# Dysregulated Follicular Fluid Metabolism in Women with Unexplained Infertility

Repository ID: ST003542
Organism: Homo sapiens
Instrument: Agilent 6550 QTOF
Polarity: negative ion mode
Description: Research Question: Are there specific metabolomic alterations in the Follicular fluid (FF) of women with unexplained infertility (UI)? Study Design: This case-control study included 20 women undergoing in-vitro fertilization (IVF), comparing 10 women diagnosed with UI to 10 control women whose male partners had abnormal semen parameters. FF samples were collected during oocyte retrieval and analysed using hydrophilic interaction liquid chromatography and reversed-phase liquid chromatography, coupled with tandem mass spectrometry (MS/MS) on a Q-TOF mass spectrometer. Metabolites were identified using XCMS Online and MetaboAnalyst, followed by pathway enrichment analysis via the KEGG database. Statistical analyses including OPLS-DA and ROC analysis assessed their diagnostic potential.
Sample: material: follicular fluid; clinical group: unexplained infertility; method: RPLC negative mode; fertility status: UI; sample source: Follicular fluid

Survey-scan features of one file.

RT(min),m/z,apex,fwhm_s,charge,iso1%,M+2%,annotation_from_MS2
0.76,134.8917,3.8e3,51,-,-,-,
1.07,160.8408,1.1e5,7,-,-,-,
1.07,162.8378,1.0e5,7,-,-,-,
1.07,164.8346,3.3e4,7,1,3,13,
1.07,130.8879,1.9e4,7,1,15,44,
1.07,128.8907,1.8e4,7,-,-,-,
1.07,158.8449,5.4e3,16,-,-,-,
1.09,262.7819,4.8e3,13,-,-,-,
1.09,191.0177,3.6e3,19,-,-,-,
1.13,112.9845,2.3e4,11,-,-,-,
1.13,278.8277,1.7e4,10,-,-,-,
1.13,276.8304,1.4e4,10,-,-,-,
1.13,215.0308,1.3e4,11,1,9,34,
1.13,560.5886,1.2e4,12,-,-,-,
1.13,794.4208,8.6e3,12,-,-,-,
1.13,558.5905,8.4e3,12,-,-,-,
1.13,796.4178,7.9e3,12,-,-,-,
1.13,280.8243,7.3e3,10,-,-,-,
1.13,384.7158,5.4e3,14,-,-,-,
1.13,798.4147,4.9e3,10,-,-,-,
1.13,620.5436,4.2e3,12,-,-,-,
1.13,800.4141,3.4e3,10,-,-,-,
1.13,790.4261,3.1e3,12,-,-,-,
1.21,268.7993,4.5e4,14,-,-,-,
1.21,270.7960,2.6e4,14,-,-,-,
1.21,266.8019,2.6e4,13,-,-,-,
1.21,146.9816,1.8e4,10,-,-,-,
1.21,167.0193,1.7e4,14,1,7,-,
1.21,150.8852,1.2e4,14,-,-,-,
1.21,152.8821,1.1e4,14,-,-,-,
1.21,326.7574,1.0e4,14,-,-,-,
1.21,562.5860,9.7e3,12,-,-,-,
1.21,210.8406,9.5e3,14,-,-,-,
1.21,208.8436,8.8e3,14,-,-,-,
1.21,328.7547,8.7e3,14,-,-,-,
1.21,272.7933,8.4e3,14,-,-,-,
1.21,444.6720,8.3e3,10,-,-,-,
1.21,442.6746,7.3e3,14,-,-,-,
1.21,212.8378,5.6e3,13,-,-,-,
1.21,564.5830,5.5e3,12,-,-,-,
1.21,576.5630,5.5e3,9,-,-,-,
1.21,324.7597,5.5e3,14,-,-,-,
1.21,203.0178,4.7e3,10,-,-,-,
1.21,330.7518,3.8e3,13,-,-,-,
1.25,145.0604,1.4e4,10,-,-,-,
1.25,154.0606,4.6e3,7,-,-,-,
1.25,574.5656,4.2e3,13,-,-,-,
1.25,284.7732,4.1e3,13,-,-,-,
1.25,128.0341,3.6e3,14,-,-,-,
1.28,237.0892,7.2e3,10,1,15,-,
1.28,295.0479,3.1e3,9,-,-,-,
1.28,173.1002,3.0e3,10,-,-,-,
1.94,257.8172,6.5e3,248,-,-,-,
2.06,242.0780,7.5e3,10,1,9,-,
3.34,142.0645,2.9e3,23,1,16,-,
4.77,153.8671,4.1e3,172,-,-,-,
4.77,155.8642,2.8e3,172,-,-,-,
5.10,395.1609,6.8e3,19,1,23,40,
5.22,383.1510,1.0e4,27,1,21,14,
5.34,198.9528,3.5e3,266,-,-,-,
5.53,374.2196,1.7e4,11,1,19,31,
5.74,293.1737,8.7e3,26,1,20,-,
5.80,351.1246,3.1e3,49,-,-,-,
5.87,347.2200,5.1e3,31,1,24,-,
5.90,134.8921,7.0e3,230,-,-,-,
5.98,420.2474,2.9e3,20,1,31,-,
5.98,136.8898,2.9e3,157,1,17,-,
5.99,410.2200,8.1e4,19,1,20,31,
5.99,374.2425,1.4e4,20,1,24,4,
6.04,489.2408,7.7e3,20,1,30,-,
6.08,742.4079,5.6e3,22,1,46,20,
6.08,150.8858,3.1e3,179,-,-,-,
6.18,487.3037,1.1e4,10,1,27,35,
6.21,367.1573,1.7e5,35,1,19,-,
6.24,425.1144,6.5e3,36,1,26,-,
6.31,345.2047,5.0e3,29,1,30,-,
6.36,427.1150,3.4e3,29,-,-,-,
6.47,371.1723,2.9e3,49,-,-,-,
6.50,465.2468,5.6e3,27,1,31,8,
6.58,369.1710,4.8e4,45,1,20,-,
6.60,600.3878,3.5e3,10,1,34,40,
6.65,421.1526,3.8e3,31,-,-,-,
7.21,146.8653,1.2e4,445,-,-,-,
7.21,128.8908,9.7e3,271,-,-,-,
7.21,132.8841,4.7e3,282,-,-,-,
7.22,645.2392,4.4e3,28,1,40,-,
7.22,156.8940,3.1e3,448,-,-,-,
7.29,643.2409,1.2e4,32,1,35,-,
7.34,130.8879,1.0e4,272,-,-,-,
7.52,483.2864,1.8e4,34,1,34,39,
7.52,168.8345,2.9e3,226,-,-,-,
7.56,448.3051,1.7e4,27,1,30,7,
7.60,546.2940,3.3e3,30,1,33,40,
7.60,397.1998,3.0e3,47,-,-,-,
7.62,144.8683,1.3e4,447,-,-,-,
7.62,380.9900,3.4e3,122,1,15,-,
7.63,481.2757,4.4e3,35,1,33,-,
7.71,395.1875,7.8e3,58,1,26,-,
7.76,432.9980,2.9e3,196,1,38,-,
7.78,410.9938,2.9e3,236,-,-,-,
7.79,464.9992,3.1e3,295,-,-,-,
7.83,434.9944,3.1e3,271,-,-,-,
7.87,551.0086,2.9e3,298,-,-,-,
7.92,170.8324,4.2e3,202,-,-,-,
7.93,412.9959,3.1e3,157,-,-,-,
7.93,438.9964,3.0e3,163,-,-,-,
7.97,490.9977,3.5e3,138,-,-,-,
7.97,444.9957,3.3e3,122,-,-,-,
8.01,565.0091,3.2e3,228,1,22,-,
8.01,581.0085,2.9e3,147,-,-,-,
8.01,452.9967,2.9e3,296,1,22,-,
8.05,284.2213,3.4e3,28,-,-,-,
8.05,416.9936,3.0e3,129,-,-,-,
8.09,293.2090,5.3e3,29,1,18,-,
8.09,424.9931,2.9e3,102,-,-,-,
8.10,523.0014,3.5e3,238,-,-,-,
8.10,470.9968,3.1e3,158,-,-,-,
8.10,533.0056,3.1e3,318,-,-,-,
8.12,174.8367,6.4e3,246,-,-,-,
8.12,450.9956,3.5e3,88,-,-,-,
8.12,589.0090,3.0e3,158,1,20,-,
8.16,488.9966,3.3e3,171,-,-,-,
8.19,502.2695,2.4e4,33,1,24,35,
8.22,430.9921,3.7e3,157,-,-,-,
8.27,311.1996,6.7e3,29,1,26,-,
8.27,456.9964,3.3e3,115,-,-,-,
8.27,462.9977,3.2e3,110,-,-,-,
8.27,436.9957,3.0e3,124,-,-,-,
8.27,515.0049,2.9e3,212,-,-,-,
8.31,265.1464,2.9e4,51,1,14,5,
8.31,468.9973,3.3e3,155,-,-,-,
8.31,487.0018,3.3e3,141,-,-,-,
8.31,333.1148,3.2e3,50,-,-,-,
8.31,595.0128,2.9e3,114,-,-,-,
8.31,579.0127,2.9e3,82,-,-,-,
8.40,546.2943,3.2e3,28,1,29,45,
8.40,440.9965,3.1e3,220,-,-,-,
8.40,521.0014,2.9e3,241,-,-,-,
8.47,325.2142,6.4e3,34,1,28,-,
8.47,601.0141,3.5e3,89,-,-,-,
8.47,538.3117,3.0e3,30,1,27,-,
8.47,507.0003,2.9e3,300,-,-,-,
8.52,476.2769,3.4e4,29,1,24,-,LPE 18:2; C23H44NO7P [M-H]-
8.52,478.2921,2.5e4,58,-,-,-,
8.52,431.3149,1.6e4,30,1,28,-,
8.52,516.2845,1.0e4,29,1,27,32,
8.52,297.1512,9.9e3,42,1,18,-,
8.52,467.2906,5.2e3,27,1,29,27,
8.52,474.9979,3.0e3,126,-,-,-,
8.58,500.2769,1.9e4,26,1,29,-,
8.58,466.2904,7.5e3,33,-,-,-,
8.58,309.1724,7.1e3,38,1,16,-,
8.58,353.1980,3.2e3,42,-,-,-,
8.58,442.9954,3.0e3,124,-,-,-,
8.58,397.2722,2.9e3,30,-,-,-,
8.58,481.0000,2.9e3,118,-,-,-,
8.66,452.2767,3.0e4,60,1,24,4,LPE 16:0; C21H44NO7P [M-H]-
8.66,612.2590,1.5e4,25,1,33,72,
8.66,524.2766,1.0e4,29,1,31,-,
8.66,636.2581,5.1e3,29,1,28,57,
8.66,465.2814,4.8e3,29,-,-,-,
8.66,530.9979,3.3e3,42,-,-,-,
8.66,541.0017,3.2e3,125,-,-,-,
8.66,995.6082,3.2e3,29,1,61,46,
8.66,535.0032,3.2e3,245,-,-,-,
8.76,554.3022,4.9e5,31,1,25,34,
8.76,504.3093,2.6e5,31,1,23,-,C25H47NO7P-
8.76,578.3016,1.4e5,31,1,28,31,
8.76,564.3293,3.4e4,31,1,28,-,C27H51NO9P-
8.76,271.2263,2.7e4,26,1,17,-,C16H31O3-
8.76,529.3096,2.0e4,26,-,-,-,
8.76,971.6086,4.1e3,26,1,50,-,
8.82,602.3006,2.5e4,36,1,29,-,
8.82,588.3283,1.2e4,31,1,29,-,
8.82,552.3074,1.1e4,31,1,33,-,
8.82,297.2417,8.0e3,34,1,21,-,
8.82,947.6090,4.7e3,28,1,54,-,
8.82,646.2162,3.4e3,53,-,-,-,
8.89,595.2872,4.2e3,39,-,-,-,
8.89,598.2887,3.9e3,48,1,35,45,
8.96,530.3021,2.3e6,40,1,23,32,
8.96,480.3095,1.6e6,40,1,25,4,
8.96,255.2317,5.6e4,40,1,16,-,
8.96,479.2951,6.3e3,58,-,-,-,
8.96,973.6246,4.8e3,25,1,50,-,
8.96,640.2012,3.8e3,53,1,31,-,
9.04,540.3307,2.4e5,34,1,25,-,
9.04,619.2876,1.3e4,40,-,-,-,
9.04,436.2817,8.1e3,34,1,28,-,
9.09,347.2581,5.8e4,26,1,20,-,
9.09,588.2598,3.8e4,53,1,26,62,
9.09,321.2199,1.4e4,25,1,21,-,
9.09,279.2316,1.2e4,55,1,20,-,
9.09,323.2574,9.4e3,30,1,22,-,
9.09,383.2343,6.7e3,30,1,28,39,
9.09,592.2553,4.9e3,53,-,-,-,
9.18,566.3450,3.0e4,30,1,27,-,
9.18,311.1673,1.9e4,93,1,21,-,
9.18,604.3047,9.7e3,53,1,33,-,
9.18,303.2312,7.7e3,34,1,25,-,
9.18,642.1981,4.0e3,53,-,-,-,
9.18,590.3402,3.2e3,37,-,-,-,
9.18,648.2149,3.2e3,53,-,-,-,
9.23,556.3160,3.8e5,38,1,25,-,
9.23,506.3249,1.9e5,34,1,25,-,
9.23,514.3059,1.7e4,34,1,29,-,
9.23,462.2974,3.5e3,30,-,-,-,
9.32,516.3178,2.4e4,33,1,25,31,
9.32,466.3279,1.8e4,33,1,24,-,
9.32,464.3136,1.8e4,51,-,-,-,
9.32,494.3238,1.3e4,33,1,28,-,
9.32,614.2724,9.1e3,29,1,26,-,
9.32,299.2574,6.7e3,36,-,-,-,
9.32,327.2314,6.2e3,33,-,-,-,
9.32,975.6405,5.5e3,42,1,49,-,
9.32,433.2344,4.1e3,38,-,-,-,
9.32,457.2350,2.9e3,33,-,-,-,
9.38,544.3199,2.3e4,33,1,27,32,
9.38,542.3362,2.2e4,51,1,27,-,
9.38,582.3277,1.1e4,22,1,37,-,
9.38,293.1774,1.0e4,102,1,18,-,
9.38,606.3267,5.9e3,25,-,-,-,
9.38,391.2821,3.1e3,25,-,-,-,
9.46,325.1831,3.0e4,66,1,20,6,
9.46,281.2472,1.6e4,31,1,17,-,
9.46,492.3445,1.4e4,35,1,27,-,
9.46,538.2664,3.7e3,59,-,-,-,
9.52,444.0857,3.3e3,25,-,-,-,
9.52,442.0876,3.3e3,22,-,-,-,
9.52,381.2782,2.9e3,29,-,-,-,
9.59,329.2469,5.1e3,37,1,26,-,
9.64,568.3618,1.2e5,33,1,27,6,C26H54NO7P [M+HCOO]-
9.64,283.2629,2.8e4,33,1,18,-,
9.64,670.2281,4.3e3,36,-,-,-,
9.64,668.2311,3.8e3,31,-,-,-,
9.64,266.9874,3.4e3,228,-,-,-,
9.70,558.3333,1.4e6,33,1,28,32,
9.70,508.3414,7.3e5,33,1,26,4,
9.70,616.2909,4.1e4,31,1,30,67,
9.70,620.2882,5.5e3,36,-,-,-,
9.70,676.2457,4.3e3,36,-,-,-,
9.70,367.2380,3.6e3,21,-,-,-,
9.70,626.3185,3.1e3,29,-,-,-,
9.75,331.2628,1.0e4,28,1,25,-,
9.75,674.2473,4.8e3,24,-,-,-,
9.75,599.3185,4.7e3,28,-,-,-,
9.75,419.3148,2.9e3,17,-,-,-,
9.81,339.1986,2.6e4,46,1,24,7,
9.81,584.3455,9.8e3,33,1,39,-,
9.81,463.3403,8.1e3,42,-,-,-,
9.81,391.2245,6.9e3,29,-,-,-,
9.81,439.3761,5.9e3,26,-,-,-,
9.81,534.3538,5.3e3,24,-,-,-,
9.81,439.3416,4.4e3,33,1,36,-,
9.86,465.3549,1.0e4,33,-,-,-,
9.86,544.3480,8.7e3,20,-,-,-,
9.86,427.3200,7.3e3,26,-,-,-,
9.86,489.3559,6.9e3,33,-,-,-,
9.86,428.3185,4.2e3,17,-,-,-,
9.93,357.2785,1.2e4,23,1,27,-,
9.93,393.2548,7.3e3,29,-,-,-,
9.93,421.3315,5.3e3,23,-,-,-,
9.93,494.3585,5.0e3,21,-,-,-,
9.93,572.3492,4.6e3,23,-,-,-,
9.93,475.3516,3.5e3,17,-,-,-,
9.93,395.2563,3.0e3,16,-,-,-,
9.93,304.9899,2.9e3,112,-,-,-,
9.99,445.3315,3.5e4,22,1,30,-,
9.99,537.4143,2.5e4,22,1,34,-,
9.99,467.3720,1.8e4,25,1,29,-,
9.99,511.3948,5.5e3,29,-,-,-,
9.99,174.8375,4.8e3,63,-,-,-,
9.99,423.3436,3.3e3,17,-,-,-,
10.07,671.2674,1.2e5,18,1,32,32,
10.07,539.4305,5.8e4,23,1,31,-,
10.07,447.3469,2.6e4,17,1,28,-,
10.07,491.3725,1.5e4,30,-,-,-,
10.07,441.3924,1.4e4,18,1,27,-,
10.07,425.3620,7.3e3,23,-,-,-,
10.07,586.3606,6.9e3,23,-,-,-,
10.07,435.3443,5.5e3,27,-,-,-,
10.07,515.3708,4.1e3,27,-,-,-,
10.07,533.3826,4.1e3,36,-,-,-,
10.07,479.3673,3.8e3,17,-,-,-,
10.07,561.4118,3.7e3,29,-,-,-,
10.14,197.8072,1.1e5,99,-,-,-,
10.14,160.8411,5.9e4,95,1,3,99,
10.14,493.3874,2.4e4,25,1,31,-,
10.14,517.3885,2.3e4,23,1,35,-,
10.14,519.4035,2.1e4,25,1,36,-,
10.14,449.3612,2.1e4,14,1,26,-,
10.14,164.8353,1.9e4,89,-,-,-,
10.14,551.3575,1.9e4,25,1,36,-,
10.14,535.3942,6.7e3,33,-,-,-,
10.14,193.8143,4.9e3,93,-,-,-,
10.14,172.8391,4.8e3,85,-,-,-,
10.14,158.8454,3.9e3,86,-,-,-,
10.14,166.8330,3.4e3,70,-,-,-,
10.14,471.3350,3.1e3,29,-,-,-,
10.14,510.8809,2.9e3,53,-,-,-,
10.23,473.2818,3.2e4,30,1,30,-,
10.23,495.4026,1.8e4,20,1,38,-,
10.23,567.4607,1.6e4,31,1,33,-,
10.23,475.3751,1.1e4,20,-,-,-,
10.23,565.4431,6.7e3,36,1,39,-,
10.23,451.3757,6.0e3,20,-,-,-,
10.23,411.3818,5.8e3,20,-,-,-,
10.23,542.8450,5.7e3,49,-,-,-,
10.23,419.2556,5.5e3,25,-,-,-,
10.23,544.8425,5.0e3,49,-,-,-,
10.23,577.3742,4.5e3,20,-,-,-,
10.23,540.8470,4.1e3,45,-,-,-,
10.23,576.8065,4.0e3,44,-,-,-,
10.23,508.8833,3.8e3,49,-,-,-,
10.23,609.4711,3.6e3,30,-,-,-,
10.23,563.4257,3.2e3,30,-,-,-,
10.23,499.3741,3.1e3,20,-,-,-,
10.23,506.8840,3.0e3,49,-,-,-,
10.23,598.3959,3.0e3,22,-,-,-,
10.30,593.4777,9.2e4,27,1,36,-,
10.30,195.8101,9.0e4,99,-,-,-,
10.30,199.8040,4.6e4,99,-,-,-,
10.30,521.4197,4.0e4,22,1,31,23,
10.30,591.4600,2.3e4,35,1,33,-,
10.30,501.3931,1.6e4,27,-,-,-,
10.30,545.4188,8.9e3,25,-,-,-,
10.30,589.4438,6.8e3,35,-,-,-,
10.30,605.4049,4.2e3,22,-,-,-,
10.30,578.8032,3.4e3,44,-,-,-,
10.40,595.4935,1.7e5,22,1,34,7,
10.40,503.4086,1.8e4,22,1,30,-,
10.40,547.4340,9.0e3,31,-,-,-,
10.40,609.4117,2.9e3,21,-,-,-,
10.49,573.4518,4.0e4,26,1,38,-,
10.49,549.4510,3.2e4,26,1,32,-,
10.49,579.3889,1.2e4,21,1,36,-,
10.49,569.4751,1.1e4,36,1,40,-,
10.49,571.4363,6.6e3,22,-,-,-,
10.49,681.4704,3.4e3,21,-,-,-,
10.59,575.4672,6.1e4,26,1,36,-,
10.59,577.4815,4.0e4,24,1,35,24,
10.59,551.4663,2.9e4,24,1,36,-,
10.59,896.5851,1.9e4,20,1,50,42,
10.59,529.4242,1.2e4,20,-,-,-,
10.59,531.4394,1.1e4,15,-,-,-,
10.59,734.5316,1.1e4,19,-,-,-,
10.59,707.4885,9.9e3,20,1,41,-,
10.59,590.2144,8.9e3,19,-,-,-,
10.59,626.4291,4.9e3,19,-,-,-,
10.65,709.5050,8.9e4,19,1,36,35,
10.65,659.5115,2.0e4,19,1,35,-,
10.65,719.5316,6.6e3,19,-,-,-,
10.65,533.4540,5.3e3,19,-,-,-,
10.74,735.5221,2.1e5,23,1,41,-,
10.74,557.4569,8.5e4,23,1,34,-,
10.74,559.4713,4.7e4,17,1,33,-,
10.74,685.5282,3.5e4,17,1,38,-,
10.74,611.5234,9.9e3,17,-,-,-,
10.74,465.3039,8.4e3,27,1,34,-,
10.74,673.5213,5.2e3,21,-,-,-,
10.74,609.5055,4.8e3,17,-,-,-,
10.74,853.4465,3.6e3,17,-,-,-,
10.81,737.5368,7.1e5,17,1,44,40,
10.81,571.4972,1.3e5,26,1,37,35,
10.81,687.5443,1.1e5,17,1,38,9,
10.81,747.5624,6.0e4,21,-,-,-,
10.81,723.5182,2.8e4,26,1,44,29,
10.81,797.4927,1.7e4,17,1,39,20,
10.81,561.4852,1.4e4,17,1,33,-,
10.81,762.5104,1.1e4,16,-,-,-,
10.81,714.5074,7.5e3,21,-,-,-,
10.81,647.4974,5.7e3,17,1,48,-,
10.81,761.5339,5.0e3,26,-,-,-,
10.81,773.5742,4.2e3,46,-,-,-,
10.81,638.9556,3.4e3,99,-,-,-,
10.88,763.5506,4.9e4,21,1,46,-,
10.88,722.5128,3.1e4,16,-,-,-,
10.88,698.5112,7.1e3,16,1,41,-,
10.88,713.5561,6.8e3,16,1,52,-,
10.88,688.9517,3.7e3,86,-,-,-,
10.94,746.5173,2.5e4,21,-,-,-,
10.94,814.5143,4.7e3,21,-,-,-,
10.94,715.5680,3.8e3,27,-,-,-,
11.01,792.5331,3.4e5,23,1,43,44,
11.01,816.5327,2.0e5,23,1,44,57,
11.01,599.5287,1.5e5,21,1,36,32,
11.01,840.5321,5.7e4,23,1,46,71,
11.01,802.5573,4.4e4,28,1,43,29,C43H81NO10P-
11.01,766.5429,3.3e4,27,1,49,33,
11.01,742.5390,3.3e4,27,1,42,24,
11.01,745.5202,3.0e4,17,-,-,-,
11.01,826.5583,2.3e4,28,1,47,-,
11.01,750.5418,2.1e4,27,1,55,24,
11.01,850.4911,8.9e3,23,1,48,73,
11.01,770.5223,7.4e3,17,1,70,71,
11.01,721.5155,7.3e3,17,-,-,-,
11.01,850.5598,7.0e3,28,1,57,-,
11.01,774.5429,6.2e3,23,-,-,-,
11.01,874.4887,4.7e3,23,1,52,84,
11.09,627.5587,2.7e4,24,1,44,41,
